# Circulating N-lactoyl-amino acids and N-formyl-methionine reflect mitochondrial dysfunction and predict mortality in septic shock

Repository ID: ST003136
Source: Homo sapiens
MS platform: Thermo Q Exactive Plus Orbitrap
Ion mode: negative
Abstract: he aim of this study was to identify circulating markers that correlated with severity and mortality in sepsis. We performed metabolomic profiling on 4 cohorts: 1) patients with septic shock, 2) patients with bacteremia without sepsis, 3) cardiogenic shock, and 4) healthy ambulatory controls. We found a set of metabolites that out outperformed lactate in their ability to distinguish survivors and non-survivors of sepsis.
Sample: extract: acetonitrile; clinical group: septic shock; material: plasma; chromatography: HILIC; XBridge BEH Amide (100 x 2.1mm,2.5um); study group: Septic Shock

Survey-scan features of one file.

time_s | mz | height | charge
196 | 122.976 | 2.0e5 | -
196 | 236.093 | 2.0e5 | -
196 | 472.055 | 1.6e5 | -
196 | 307.119 | 1.5e5 | -
196 | 110.036 | 1.5e5 | -
196 | 223.097 | 1.2e5 | -
196 | 92.051 | 9.5e4 | -
196 | 317.066 | 8.0e4 | -
197 | 132.045 | 6.4e5 | -
197 | 267.135 | 3.4e5 | -
197 | 98.967 | 2.5e5 | -
197 | 281.115 | 2.5e5 | -
197 | 110.899 | 2.4e5 | -
197 | 257.078 | 2.1e5 | -
197 | 219.037 | 1.7e5 | -
197 | 132.900 | 1.6e5 | -
197 | 477.118 | 1.5e5 | -
197 | 120.045 | 1.3e5 | -
197 | 300.067 | 9.2e4 | -
197 | 90.010 | 7.0e4 | -
198 | 178.132 | 9.3e5 | 1
198 | 294.055 | 7.4e5 | -
198 | 96.970 | 6.2e5 | -
198 | 208.845 | 2.1e5 | -
198 | 206.082 | 2.0e5 | -
198 | 156.997 | 1.9e5 | -
198 | 313.120 | 1.8e5 | -
198 | 102.035 | 1.2e5 | -
199 | 419.112 | 8.3e5 | 1
199 | 208.061 | 7.9e5 | -
199 | 257.151 | 7.7e5 | -
199 | 152.884 | 6.3e5 | -
199 | 263.064 | 5.7e5 | -
199 | 268.801 | 4.8e5 | -
199 | 137.036 | 4.1e5 | -
199 | 279.099 | 3.3e5 | -
199 | 357.159 | 2.7e5 | 1
199 | 160.041 | 2.7e5 | -
199 | 270.798 | 2.4e5 | -
199 | 210.843 | 2.3e5 | -
199 | 132.868 | 2.1e5 | -
199 | 161.009 | 2.1e5 | -
199 | 265.061 | 1.9e5 | -
199 | 221.030 | 1.9e5 | -
199 | 369.122 | 1.7e5 | -
199 | 284.775 | 1.5e5 | -
199 | 119.050 | 1.5e5 | -
199 | 134.066 | 1.3e5 | -
199 | 453.177 | 1.2e5 | -
199 | 134.009 | 1.2e5 | -
199 | 134.897 | 1.1e5 | -
199 | 371.105 | 1.0e5 | -
199 | 261.008 | 9.6e4 | -
199 | 155.046 | 8.8e4 | -
201 | 476.115 | 7.5e5 | -
201 | 163.040 | 6.6e5 | -
201 | 98.025 | 6.0e5 | -
201 | 222.077 | 5.1e5 | -
201 | 262.112 | 4.8e5 | -
201 | 162.023 | 4.5e5 | -
201 | 481.219 | 4.1e5 | -
201 | 178.015 | 3.8e5 | -
201 | 178.085 | 3.2e5 | -
201 | 213.017 | 3.2e5 | -
201 | 219.024 | 3.2e5 | -
201 | 426.123 | 3.1e5 | -
201 | 431.138 | 2.8e5 | -
201 | 308.060 | 2.7e5 | -
201 | 258.992 | 2.5e5 | -
201 | 478.112 | 2.5e5 | -
201 | 266.804 | 2.3e5 | -
201 | 134.037 | 2.3e5 | -
201 | 261.087 | 1.9e5 | -
201 | 159.030 | 1.9e5 | -
201 | 517.196 | 1.8e5 | -
201 | 466.085 | 1.8e5 | -
201 | 248.096 | 1.8e5 | -
201 | 154.881 | 1.7e5 | -
201 | 149.025 | 1.6e5 | -
201 | 224.002 | 1.5e5 | -
201 | 464.089 | 1.4e5 | -
201 | 179.019 | 1.4e5 | -
201 | 286.772 | 1.3e5 | -
201 | 326.760 | 1.0e5 | -
201 | 401.082 | 9.7e4 | -
201 | 291.083 | 9.0e4 | -
201 | 243.028 | 9.0e4 | -
201 | 328.757 | 8.7e4 | -
201 | 387.167 | 8.2e4 | -
201 | 508.061 | 7.3e4 | -
201 | 179.038 | 7.2e4 | -
202 | 249.088 | 9.1e5 | 1
202 | 175.025 | 7.5e5 | -
202 | 264.070 | 6.5e5 | -
202 | 188.093 | 4.6e5 | -
202 | 200.034 | 4.0e5 | -
202 | 71.014 | 2.3e5 | -
202 | 395.054 | 2.1e5 | -
202 | 506.064 | 1.9e5 | -
202 | 142.015 | 1.9e5 | -
202 | 363.076 | 1.9e5 | -
202 | 311.078 | 1.9e5 | -
202 | 333.039 | 1.8e5 | -
202 | 465.250 | 1.7e5 | -
202 | 567.318 | 1.6e5 | -
202 | 293.176 | 1.5e5 | -
202 | 174.964 | 1.4e5 | -
202 | 359.135 | 1.4e5 | -
202 | 158.939 | 1.3e5 | -
202 | 253.145 | 1.2e5 | -
202 | 275.036 | 1.1e5 | -
202 | 149.072 | 1.0e5 | -
202 | 94.030 | 1.0e5 | -
202 | 381.119 | 9.3e4 | -
202 | 413.089 | 6.9e4 | -
203 | 193.035 | 8.8e5 | -
203 | 135.045 | 8.1e5 | 1
203 | 386.065 | 4.6e5 | 1
203 | 399.085 | 3.3e5 | -
203 | 252.942 | 3.0e5 | -
203 | 348.089 | 2.3e5 | -
203 | 367.055 | 1.5e5 | -
203 | 222.968 | 1.3e5 | -
203 | 122.976 | 1.1e5 | -
203 | 146.061 | 9.9e4 | -
203 | 443.257 | 9.4e4 | -
203 | 331.078 | 8.8e4 | -
203 | 442.091 | 7.2e4 | -
204 | 346.092 | 6.7e5 | -
204 | 310.116 | 5.7e5 | 1
204 | 208.935 | 4.8e5 | -
204 | 330.919 | 3.2e5 | -
204 | 312.909 | 1.5e5 | -
204 | 276.978 | 1.5e5 | -
204 | 343.995 | 1.3e5 | -
204 | 254.939 | 1.2e5 | -
204 | 449.109 | 9.9e4 | -
204 | 220.080 | 7.8e4 | -
204 | 210.059 | 5.8e4 | -
204 | 113.036 | 5.3e4 | -
204 | 102.064 | 5.1e4 | -
205 | 185.022 | 9.6e5 | -
205 | 245.078 | 6.7e5 | 1
205 | 187.019 | 3.5e5 | -
205 | 253.019 | 2.0e5 | -
205 | 193.013 | 1.5e5 | -
205 | 332.916 | 1.1e5 | -
205 | 495.296 | 1.0e5 | -
205 | 265.074 | 1.0e5 | -
205 | 276.055 | 9.3e4 | -
205 | 166.984 | 7.6e4 | -
205 | 329.923 | 6.2e4 | -
205 | 314.905 | 5.9e4 | -
205 | 288.996 | 5.6e4 | -
205 | 95.014 | 4.0e4 | -
206 | 197.032 | 8.3e5 | 1
206 | 379.097 | 7.9e4 | -
208 | 114.031 | 1.9e5 | -
208 | 464.184 | 1.4e5 | -
208 | 502.158 | 1.0e5 | -
209 | 500.161 | 1.7e5 | -
209 | 97.005 | 1.0e5 | -
209 | 944.012 | 6.2e4 | -
209 | 240.064 | 5.3e4 | -
209 | 96.960 | 3.5e4 | -
210 | 292.071 | 9.6e5 | 1
210 | 248.024 | 4.4e5 | -
210 | 258.921 | 2.2e5 | -
210 | 256.094 | 1.4e5 | -
210 | 276.932 | 7.6e4 | -
210 | 343.026 | 3.9e4 | -
211 | 198.954 | 7.2e5 | -
211 | 262.055 | 1.4e5 | -
211 | 411.108 | 8.3e4 | -
211 | 199.954 | 8.0e4 | -
211 | 124.052 | 6.9e4 | -
211 | 293.055 | 5.2e4 | -
212 | 619.289 | 7.0e5 | 1
212 | 151.040 | 3.3e5 | -
212 | 599.321 | 2.0e5 | -
212 | 97.030 | 3.6e4 | -
212 | 296.100 | 3.5e4 | -
213 | 597.305 | 1.8e5 | -
213 | 92.975 | 4.2e4 | -
215 | 215.015 | 9.7e5 | 1
215 | 595.289 | 4.8e5 | 1
215 | 89.970 | 2.1e5 | -
215 | 278.055 | 8.1e4 | -
216 | 236.049 | 6.8e5 | 1
216 | 529.192 | 2.1e5 | 1
216 | 479.229 | 1.8e5 | -
216 | 204.030 | 1.5e5 | -
216 | 517.245 | 1.1e5 | -
216 | 332.077 | 9.7e4 | -
216 | 515.286 | 5.9e4 | -
216 | 282.252 | 4.2e4 | -
217 | 190.054 | 4.4e5 | -
217 | 183.052 | 3.8e5 | -
217 | 87.973 | 3.6e5 | -
217 | 262.620 | 2.2e5 | -
